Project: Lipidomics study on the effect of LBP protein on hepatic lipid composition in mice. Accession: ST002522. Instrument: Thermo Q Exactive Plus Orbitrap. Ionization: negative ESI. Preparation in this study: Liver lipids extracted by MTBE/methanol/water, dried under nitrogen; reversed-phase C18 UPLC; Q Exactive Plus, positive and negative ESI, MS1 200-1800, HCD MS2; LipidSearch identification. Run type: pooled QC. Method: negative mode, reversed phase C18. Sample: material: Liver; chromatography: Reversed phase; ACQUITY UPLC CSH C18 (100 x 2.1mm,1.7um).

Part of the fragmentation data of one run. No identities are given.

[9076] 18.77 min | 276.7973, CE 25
<peaks>
1. 276.7971 (100)
2. 171.1997 (1)
3. 126.9032 (37)
4. 92.9259 (1)
</peaks>

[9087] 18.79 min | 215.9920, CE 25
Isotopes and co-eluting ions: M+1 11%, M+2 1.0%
<peaks>
1. 215.9917 (100)
2. 157.8612 (6)
3. 144.0071 (2)
4. 125.8713 (5)
</peaks>

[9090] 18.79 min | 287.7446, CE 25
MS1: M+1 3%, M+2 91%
<peaks>
1. 287.7449 (5)
2. 160.8402 (100)
</peaks>

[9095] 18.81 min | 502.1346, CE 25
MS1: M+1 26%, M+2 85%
<peaks>
1. 456.1288 (100)
2. 301.5394 (10)
3. 227.5906 (7)
4. 220.8517 (25)
5. 167.8347 (4)
6. 130.7823 (4)
</peaks>

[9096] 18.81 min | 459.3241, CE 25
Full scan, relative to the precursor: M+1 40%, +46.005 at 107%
<peaks>
1. 459.3242 (100)
2. 289.2810 (2)
3. 265.1462 (6)
</peaks>

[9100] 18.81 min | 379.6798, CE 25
<peaks>
1. 379.6783 (3)
2. 308.2515 (2)
3. 252.7758 (100)
4. 174.9538 (2)
5. 126.9029 (6)
6. 120.0709 (1)
7. 101.1371 (1)
</peaks>

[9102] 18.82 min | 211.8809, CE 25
<peaks>
1. 211.8807 (23)
2. 161.8551 (1)
3. 126.9032 (100)
</peaks>

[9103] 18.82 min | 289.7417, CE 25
<peaks>
1. 289.7415 (4)
2. 245.8677 (1)
3. 221.9014 (3)
4. 215.1271 (2)
5. 181.8951 (1)
6. 177.9110 (8)
7. 162.8602 (2)
8. 162.8372 (100)
9. 152.9843 (1)
10. 121.8789 (1)
11. 105.9405 (1)
</peaks>

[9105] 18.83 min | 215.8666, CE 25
<peaks>
1. 157.8612 (100)
2. 144.0072 (33)
3. 125.8714 (82)
</peaks>

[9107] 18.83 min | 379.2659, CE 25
<peaks>
1. 252.7756 (95)
2. 210.9330 (16)
3. 184.8617 (22)
4. 174.9542 (100)
5. 161.8784 (17)
6. 126.9037 (20)
</peaks>

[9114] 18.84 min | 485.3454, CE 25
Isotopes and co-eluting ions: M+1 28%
<peaks>
1. 485.3482 (54)
2. 255.2306 (100)
3. 247.1161 (56)
4. 229.1073 (52)
5. 228.7585 (18)
6. 173.0799 (47)
7. 144.8864 (11)
8. 143.8916 (11)
9. 127.8443 (12)
10. 111.0797 (88)
11. 110.9283 (12)
12. 83.0487 (13)
</peaks>

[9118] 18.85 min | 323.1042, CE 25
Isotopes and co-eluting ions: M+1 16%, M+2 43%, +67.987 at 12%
<peaks>
1. 323.1052 (11)
2. 288.8733 (2)
3. 265.1461 (100)
4. 249.0553 (3)
5. 195.9530 (4)
</peaks>

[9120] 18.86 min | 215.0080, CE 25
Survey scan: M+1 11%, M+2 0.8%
<peaks>
1. 215.0079 (100)
2. 214.9584 (1)
</peaks>

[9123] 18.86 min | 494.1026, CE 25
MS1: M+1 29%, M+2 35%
<peaks>
1. 494.1028 (80)
2. 485.5906 (4)
3. 458.1269 (100)
4. 456.1284 (41)
5. 391.8199 (4)
6. 344.7824 (4)
7. 222.8476 (16)
8. 221.9017 (4)
9. 220.8503 (12)
10. 187.9402 (4)
11. 144.8806 (3)
</peaks>

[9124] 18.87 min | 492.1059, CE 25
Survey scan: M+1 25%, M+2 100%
<peaks>
1. 492.1055 (40)
2. 475.0480 (3)
3. 456.1291 (100)
4. 220.8512 (23)
5. 110.9293 (3)
6. 75.9690 (2)
</peaks>

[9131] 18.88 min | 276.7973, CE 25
<peaks>
1. 276.7972 (100)
2. 209.0779 (1)
3. 145.9725 (1)
4. 137.1781 (1)
5. 126.9032 (38)
6. 92.9261 (1)
7. 79.9353 (1)
</peaks>

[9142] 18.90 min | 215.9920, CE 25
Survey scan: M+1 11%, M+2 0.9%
<peaks>
1. 215.9918 (100)
2. 157.8612 (4)
3. 144.0071 (2)
4. 125.8714 (5)
</peaks>

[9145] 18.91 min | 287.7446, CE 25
<peaks>
1. 287.7437 (5)
2. 168.0314 (1)
3. 160.8402 (100)
</peaks>

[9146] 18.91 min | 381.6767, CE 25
<peaks>
1. 381.6766 (4)
2. 323.1032 (2)
3. 254.7729 (100)
4. 245.9814 (2)
5. 144.8808 (2)
6. 126.9033 (13)
</peaks>

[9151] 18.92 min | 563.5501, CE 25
<peaks>
1. 436.6460 (100)
2. 352.5970 (4)
3. 352.5392 (4)
4. 231.3148 (5)
5. 223.6892 (4)
6. 211.7342 (4)
7. 168.0300 (4)
8. 110.9236 (4)
9. 98.2609 (4)
</peaks>

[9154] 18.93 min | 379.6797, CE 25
<peaks>
1. 379.6783 (5)
2. 328.6862 (1)
3. 252.7757 (100)
4. 144.8842 (1)
5. 126.9034 (8)
</peaks>

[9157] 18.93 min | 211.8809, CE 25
<peaks>
1. 211.8806 (22)
2. 167.8822 (1)
3. 126.9031 (100)
</peaks>

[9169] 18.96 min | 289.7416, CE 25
<peaks>
1. 289.7419 (6)
2. 262.7488 (1)
3. 221.9005 (3)
4. 181.8956 (1)
5. 177.9111 (5)
6. 162.8372 (100)
7. 155.1536 (1)
8. 153.1730 (1)
9. 115.9185 (1)
</peaks>

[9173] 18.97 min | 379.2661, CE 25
<peaks>
1. 303.2650 (24)
2. 278.2080 (30)
3. 252.7749 (54)
4. 184.8603 (36)
5. 174.9546 (100)
</peaks>

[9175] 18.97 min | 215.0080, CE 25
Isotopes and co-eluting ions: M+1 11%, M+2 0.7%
<peaks>
1. 215.0569 (1)
2. 215.0470 (1)
3. 215.0078 (100)
</peaks>

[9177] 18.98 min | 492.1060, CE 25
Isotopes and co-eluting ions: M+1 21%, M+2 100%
<peaks>
1. 492.1061 (47)
2. 456.1291 (100)
3. 395.3669 (2)
4. 220.8511 (24)
5. 168.0186 (2)
6. 166.0293 (3)
7. 159.9916 (2)
8. 108.9270 (2)
</peaks>

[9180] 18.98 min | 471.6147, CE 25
<peaks>
1. 381.2267 (1)
2. 344.7110 (100)
3. 344.6626 (3)
4. 266.1476 (2)
5. 255.2312 (8)
6. 233.1009 (3)
7. 232.0567 (2)
8. 215.0905 (5)
9. 195.1826 (2)
10. 159.0643 (4)
11. 126.9033 (4)
12. 110.9270 (1)
13. 97.0641 (10)
</peaks>

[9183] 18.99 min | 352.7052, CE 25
<peaks>
1. 352.7051 (100)
2. 267.1421 (2)
3. 146.9370 (7)
4. 126.9032 (64)
</peaks>

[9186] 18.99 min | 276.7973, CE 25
<peaks>
1. 276.7971 (100)
2. 202.9379 (1)
3. 126.9031 (37)
4. 110.9257 (1)
5. 92.9262 (1)
</peaks>

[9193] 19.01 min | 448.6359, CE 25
<peaks>
1. 448.6359 (100)
2. 287.4924 (3)
3. 209.5162 (2)
4. 186.2835 (3)
5. 134.6488 (2)
6. 126.9032 (44)
7. 110.9237 (2)
8. 77.2838 (3)
9. 77.1997 (2)
</peaks>

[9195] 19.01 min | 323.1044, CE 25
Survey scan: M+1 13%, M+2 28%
<peaks>
1. 323.1055 (8)
2. 265.1783 (4)
3. 265.1460 (100)
4. 126.9035 (4)
</peaks>

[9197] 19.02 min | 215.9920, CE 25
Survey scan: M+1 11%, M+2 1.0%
<peaks>
1. 215.9914 (100)
2. 157.8610 (5)
3. 144.0071 (2)
4. 125.8714 (5)
</peaks>

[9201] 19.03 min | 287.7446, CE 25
<peaks>
1. 287.7448 (4)
2. 206.9960 (2)
3. 160.8402 (100)
4. 139.8351 (2)
</peaks>

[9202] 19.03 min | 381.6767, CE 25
<peaks>
1. 381.6733 (5)
2. 254.7729 (100)
3. 254.7428 (4)
4. 231.2528 (4)
5. 144.8958 (3)
6. 126.9033 (15)
</peaks>

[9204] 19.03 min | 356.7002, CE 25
<peaks>
1. 356.7003 (100)
2. 310.9029 (10)
3. 300.3672 (3)
4. 222.8476 (3)
5. 147.8126 (3)
6. 126.9032 (77)
7. 125.1184 (3)
</peaks>

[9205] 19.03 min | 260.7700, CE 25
<peaks>
1. 260.7699 (69)
2. 227.2604 (4)
3. 227.2401 (3)
4. 222.8402 (3)
5. 187.0957 (28)
6. 186.8660 (2)
7. 126.9032 (100)
8. 125.0956 (11)
9. 110.9234 (2)
10. 95.9717 (2)
</peaks>

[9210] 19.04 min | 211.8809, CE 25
<peaks>
1. 211.8807 (24)
2. 126.9032 (100)
</peaks>

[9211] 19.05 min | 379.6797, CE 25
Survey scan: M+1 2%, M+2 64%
<peaks>
1. 379.6770 (2)
2. 252.8199 (2)
3. 252.7999 (1)
4. 252.7757 (100)
5. 249.9274 (2)
6. 246.8862 (2)
7. 126.9035 (8)
</peaks>

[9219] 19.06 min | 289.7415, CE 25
<peaks>
1. 289.7413 (3)
2. 215.1261 (1)
3. 177.9114 (3)
4. 162.8371 (100)
</peaks>

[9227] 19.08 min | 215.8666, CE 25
<peaks>
1. 157.8612 (100)
2. 144.0072 (31)
3. 125.8713 (75)
</peaks>

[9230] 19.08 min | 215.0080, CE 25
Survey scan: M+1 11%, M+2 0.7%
<peaks>
1. 215.0563 (1)
2. 215.0078 (100)
3. 214.9593 (1)
</peaks>

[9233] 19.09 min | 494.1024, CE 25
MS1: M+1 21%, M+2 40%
<peaks>
1. 494.1022 (62)
2. 458.1260 (100)
3. 456.1288 (39)
4. 222.8475 (20)
5. 220.8509 (12)
</peaks>

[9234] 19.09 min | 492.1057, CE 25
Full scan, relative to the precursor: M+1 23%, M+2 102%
<peaks>
1. 492.1060 (37)
2. 456.1290 (100)
3. 267.7676 (3)
4. 220.8520 (23)
5. 155.8641 (3)
6. 144.8858 (4)
</peaks>

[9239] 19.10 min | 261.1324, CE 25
<peaks>
1. 261.1326 (25)
2. 187.0958 (49)
3. 126.9032 (100)
4. 125.0955 (22)
</peaks>

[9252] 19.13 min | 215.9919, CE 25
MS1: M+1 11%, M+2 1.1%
<peaks>
1. 215.9918 (100)
2. 157.8613 (5)
3. 144.0073 (2)
4. 125.8714 (5)
</peaks>

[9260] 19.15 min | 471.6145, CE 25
<peaks>
1. 344.7109 (100)
2. 255.2300 (16)
3. 233.1014 (7)
4. 215.0903 (5)
5. 168.0285 (4)
6. 159.0651 (7)
7. 126.9037 (6)
8. 113.0230 (3)
9. 97.0640 (18)
10. 82.9610 (3)
11. 77.1060 (3)
</peaks>

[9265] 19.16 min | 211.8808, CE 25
<peaks>
1. 211.8807 (22)
2. 126.9031 (100)
</peaks>

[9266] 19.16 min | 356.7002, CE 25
<peaks>
1. 356.7000 (100)
2. 310.9027 (6)
3. 144.8901 (2)
4. 126.9031 (74)
5. 110.9298 (2)
6. 110.1316 (2)
</peaks>

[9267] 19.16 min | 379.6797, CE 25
<peaks>
1. 379.6790 (5)
2. 362.3726 (2)
3. 252.7757 (100)
4. 126.9033 (6)
</peaks>

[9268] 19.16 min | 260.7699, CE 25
<peaks>
1. 260.7700 (80)
2. 229.8398 (4)
3. 224.8368 (3)
4. 187.0956 (24)
5. 126.9031 (100)
6. 125.0951 (8)
</peaks>

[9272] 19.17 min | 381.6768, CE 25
<peaks>
1. 381.6765 (4)
2. 254.7728 (100)
3. 126.9039 (11)
</peaks>

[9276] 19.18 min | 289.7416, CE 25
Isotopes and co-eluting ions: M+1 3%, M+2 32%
<peaks>
1. 289.7413 (4)
2. 243.9245 (1)
3. 227.2857 (2)
4. 221.9027 (2)
5. 215.1268 (2)
6. 177.9111 (5)
7. 176.2225 (1)
8. 162.8372 (100)
9. 144.8891 (1)
</peaks>

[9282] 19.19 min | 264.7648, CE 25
<peaks>
1. 264.7647 (94)
2. 227.2591 (11)
3. 192.9191 (5)
4. 146.8953 (4)
5. 126.9031 (100)
6. 98.1261 (4)
7. 96.9583 (23)
8. 90.8670 (3)
</peaks>

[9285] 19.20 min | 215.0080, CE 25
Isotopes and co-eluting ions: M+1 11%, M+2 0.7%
<peaks>
1. 215.0572 (1)
2. 215.0466 (1)
3. 215.0078 (100)
</peaks>

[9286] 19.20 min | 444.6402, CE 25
<peaks>
1. 396.1836 (3)
2. 126.9032 (100)
3. 113.0227 (3)
</peaks>

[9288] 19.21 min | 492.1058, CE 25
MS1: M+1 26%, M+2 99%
<peaks>
1. 492.1059 (45)
2. 456.1291 (100)
3. 257.7261 (2)
4. 220.8508 (16)
5. 180.0212 (2)
6. 168.0285 (2)
7. 110.9268 (4)
</peaks>

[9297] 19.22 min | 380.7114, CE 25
<peaks>
1. 380.7114 (59)
2. 253.7765 (3)
3. 168.0258 (2)
4. 126.9032 (100)
</peaks>

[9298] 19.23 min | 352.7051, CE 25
<peaks>
1. 352.7049 (100)
2. 264.1581 (2)
3. 228.7407 (4)
4. 218.8658 (3)
5. 194.2503 (2)
6. 146.9367 (4)
7. 126.9031 (78)
8. 115.0014 (2)
9. 84.9810 (2)
</peaks>

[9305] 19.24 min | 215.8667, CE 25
<peaks>
1. 157.8612 (100)
2. 144.0072 (36)
3. 125.8714 (71)
</peaks>

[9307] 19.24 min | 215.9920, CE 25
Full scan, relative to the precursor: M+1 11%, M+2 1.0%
<peaks>
1. 215.9914 (100)
2. 157.8613 (4)
3. 144.0069 (2)
4. 125.8714 (5)
</peaks>
